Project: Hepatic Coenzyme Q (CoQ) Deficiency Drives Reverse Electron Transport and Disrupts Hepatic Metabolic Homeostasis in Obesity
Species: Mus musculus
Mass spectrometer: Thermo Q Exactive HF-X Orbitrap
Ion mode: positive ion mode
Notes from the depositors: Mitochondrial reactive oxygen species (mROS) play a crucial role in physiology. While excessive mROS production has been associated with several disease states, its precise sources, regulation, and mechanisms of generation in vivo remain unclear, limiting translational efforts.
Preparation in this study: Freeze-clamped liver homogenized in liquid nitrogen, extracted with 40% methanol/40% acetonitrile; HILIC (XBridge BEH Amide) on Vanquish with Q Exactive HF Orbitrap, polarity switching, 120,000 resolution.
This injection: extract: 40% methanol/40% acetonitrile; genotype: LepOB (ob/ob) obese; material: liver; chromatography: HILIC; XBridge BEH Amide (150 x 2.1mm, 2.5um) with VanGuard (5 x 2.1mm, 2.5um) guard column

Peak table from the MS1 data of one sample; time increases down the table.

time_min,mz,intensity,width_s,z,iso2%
17.77,105.034,1.4e4,147,-,-
17.80,393.297,1.6e5,11,1,-
17.80,136.073,9.4e4,129,-,-
17.80,338.342,4.1e4,10,-,-
17.80,388.342,3.9e4,11,-,-
17.80,147.931,3.2e4,124,-,-
17.80,138.111,2.7e4,157,-,-
17.80,255.156,2.6e4,26,-,-
17.80,449.337,1.8e4,10,-,-
17.80,259.190,1.7e4,13,-,-
17.80,336.129,1.6e4,29,-,-
17.80,416.373,1.4e4,14,-,-
17.82,192.102,5.9e4,813,-,-
17.82,316.188,2.9e4,89,-,-
17.82,360.324,1.4e4,6,-,-
17.84,419.315,3.9e4,12,-,-
17.84,441.297,3.4e4,13,-,-
17.84,157.084,2.6e4,84,-,-
17.84,221.090,2.0e4,181,-,-
17.84,126.092,1.4e4,120,-,-
17.84,184.170,1.3e4,55,-,-
17.87,150.128,1.6e4,30,-,-
17.87,117.091,1.5e4,21,-,-
17.87,152.107,1.4e4,52,-,-
17.87,138.091,1.4e4,165,-,-
17.87,207.149,1.4e4,46,-,-
17.92,193.144,1.7e4,209,-,-
17.92,293.209,1.5e4,63,-,-
17.92,170.154,1.5e4,35,-,-
17.97,358.368,1.7e5,11,1,-
17.99,156.138,2.8e4,154,-,-
17.99,261.110,2.7e4,62,-,-
17.99,278.903,2.7e4,105,-,-
17.99,134.097,2.4e4,130,-,-
17.99,251.056,1.8e4,79,-,-
17.99,133.076,1.7e4,389,-,-
17.99,218.936,1.6e4,86,-,-
18.01,233.201,2.6e4,27,-,-
18.01,240.918,1.6e4,66,-,-
18.06,219.186,2.4e4,38,-,-
18.08,315.087,2.3e4,161,-,-
18.08,338.870,1.6e4,82,-,-
18.10,120.081,1.4e5,85,-,-
18.10,165.139,6.6e4,85,-,-
18.10,142.123,4.4e4,271,-,-
18.10,244.264,1.3e4,23,-,-
18.13,106.066,1.6e4,73,-,-
18.18,177.139,1.5e5,188,1,-
18.18,205.170,4.4e4,50,1,-
18.23,256.300,1.5e5,22,1,-
18.33,191.154,7.6e4,162,1,-
18.41,264.955,1.7e4,105,-,-
18.43,619.527,2.3e4,27,1,-
18.45,242.973,3.6e4,91,-,-
18.45,148.112,1.4e4,104,-,-
18.53,382.877,1.6e4,72,-,-
18.60,647.558,4.7e4,30,1,-
18.60,194.079,3.0e4,137,-,-
18.60,304.899,2.3e4,94,-,-
18.60,400.887,2.1e4,46,-,-
18.60,302.939,1.5e4,86,-,-
18.65,175.123,5.6e4,131,-,-
18.83,148.095,1.6e4,171,-,-
18.90,240.056,8.9e4,111,1,-
18.90,140.107,1.8e4,285,-,-
18.92,129.052,4.4e4,159,-,-
18.95,278.938,6.9e4,61,1,-
18.95,162.993,5.1e4,102,-,-
18.97,322.847,1.2e5,63,-,-
18.97,227.035,7.4e4,67,-,-
18.97,222.893,2.2e4,60,-,-
18.97,241.156,1.8e4,48,-,-
18.99,133.960,5.4e4,45,-,-
18.99,242.054,4.6e4,84,-,-
18.99,214.895,3.0e4,68,-,-
19.02,236.916,5.8e4,70,-,-
19.02,195.073,1.8e4,53,-,-
19.05,171.993,2.0e4,54,-,-
19.05,354.819,1.5e4,45,-,-
19.07,212.897,1.2e5,73,-,-
19.07,145.014,2.4e4,23,-,-
19.07,257.073,1.4e4,46,-,-
19.09,229.034,3.1e4,67,-,-
19.09,164.991,2.5e4,64,-,-
19.09,215.126,1.5e4,115,-,-
19.12,275.945,2.7e4,61,-,-
19.12,144.950,2.2e4,37,-,-
19.12,147.977,2.0e4,50,-,-
19.12,239.081,1.5e4,122,-,-
19.14,210.899,1.5e5,70,-,-
19.14,343.004,5.3e4,67,-,-
19.14,345.002,4.7e4,68,-,-
19.14,267.885,3.3e4,39,-,-
19.14,236.910,1.4e4,56,-,-
19.14,297.096,1.4e4,64,-,-
19.14,161.107,1.4e4,165,-,-
19.16,181.033,1.1e5,36,-,-
19.16,124.087,7.9e4,126,-,-
19.16,194.886,5.0e4,72,-,-
19.16,322.910,2.2e4,103,-,-
19.16,104.959,2.1e4,48,-,-
19.18,324.846,1.6e5,63,-,-
19.18,174.082,1.0e5,148,-,-
19.18,234.918,1.0e5,90,-,-
19.18,145.979,4.5e4,59,-,-
19.18,220.895,2.6e4,51,-,-
19.18,197.129,2.1e4,80,-,-
19.18,157.170,1.8e4,28,-,-
19.18,227.175,1.7e4,61,-,-
19.18,180.175,1.5e4,79,-,-
19.18,281.082,1.5e4,69,-,-
19.21,192.888,5.3e4,70,-,-
19.21,328.988,2.3e4,63,-,-
19.21,413.778,1.6e4,51,-,-
19.24,326.844,7.2e4,63,-,-
19.24,265.887,3.8e4,43,-,-
19.24,365.872,2.9e4,63,-,-
19.24,295.098,2.7e4,63,-,-
19.24,363.874,2.6e4,57,-,-
19.24,111.922,1.9e4,93,-,-
19.24,356.818,1.9e4,36,-,-
19.24,144.951,1.7e4,18,-,-
19.24,239.083,1.4e4,20,-,-
19.24,758.569,1.4e4,109,-,-
19.26,240.180,3.8e4,102,-,-
19.26,330.986,2.3e4,60,-,-
19.26,367.870,1.4e4,61,-,-
19.31,175.083,1.4e4,133,-,-
19.33,154.947,2.9e4,116,-,-
19.40,152.949,6.1e4,118,-,-
19.45,274.910,2.0e4,95,-,-
19.45,239.216,1.6e4,44,-,-
19.48,236.864,1.4e4,19,-,-
19.50,147.931,3.7e4,22,-,-
19.53,149.931,3.9e4,21,-,-
19.53,706.586,3.0e4,103,-,-
19.53,339.874,1.4e4,64,-,-
19.60,701.631,2.7e4,142,-,-
19.65,705.583,6.1e4,108,-,-
19.65,167.154,1.4e4,123,-,-
19.70,294.228,1.5e4,158,-,-
19.78,700.627,6.0e4,139,-,-
19.80,742.657,1.8e4,170,-,-
19.96,168.946,4.4e4,200,-,-
20.23,204.058,3.7e4,12,-,-
20.23,192.138,2.7e4,25,-,-
20.23,186.185,1.4e4,58,-,-
20.25,238.964,1.8e4,45,-,-
20.27,198.971,4.3e4,134,-,-
20.27,741.654,3.5e4,168,-,-
20.27,241.032,1.8e4,137,-,-
20.27,264.943,1.8e4,127,-,-
20.32,196.181,5.8e4,33,-,-
20.32,239.997,2.2e4,116,-,-
20.35,220.888,1.5e4,113,-,-
20.40,216.982,1.7e4,108,-,-
20.45,308.886,1.5e4,81,-,-
20.55,101.108,2.7e4,42,-,-
20.83,116.107,2.5e4,110,-,-
20.99,143.118,1.6e4,38,-,-
21.02,139.963,1.4e4,79,-,-
21.09,236.176,1.4e4,43,-,-
21.12,88.113,1.6e4,26,-,-
21.17,139.972,1.6e4,46,-,-
21.56,170.129,5.8e4,19,-,-
21.66,200.997,1.0e5,55,1,-
21.68,293.966,1.4e4,58,-,-
21.71,198.055,3.9e4,19,-,-
21.73,303.945,5.1e4,13,-,-
21.73,180.033,4.0e4,17,-,-
21.73,356.901,2.5e4,11,-,-
21.73,175.039,2.5e4,16,-,-
21.73,394.875,2.4e4,16,-,-
21.73,392.877,1.7e4,13,-,-
21.75,341.228,1.4e5,16,1,-
21.75,305.943,5.9e4,17,-,-
21.75,138.993,4.9e4,30,-,-
21.75,385.254,3.6e4,17,-,-
21.75,117.114,2.5e4,29,-,-
21.75,307.940,2.4e4,13,-,-
21.75,276.934,2.3e4,14,-,-
21.75,239.032,1.8e4,17,-,-
21.75,360.897,1.7e4,16,-,-
21.75,211.913,1.7e4,23,-,-
21.75,396.873,1.6e4,16,-,-
21.75,209.915,1.5e4,20,-,-
21.78,271.964,8.3e4,17,-,-
21.78,358.899,3.1e4,16,-,-
21.78,278.932,2.3e4,13,-,-
21.80,120.982,5.6e4,20,-,-
21.80,343.871,1.6e4,34,-,-
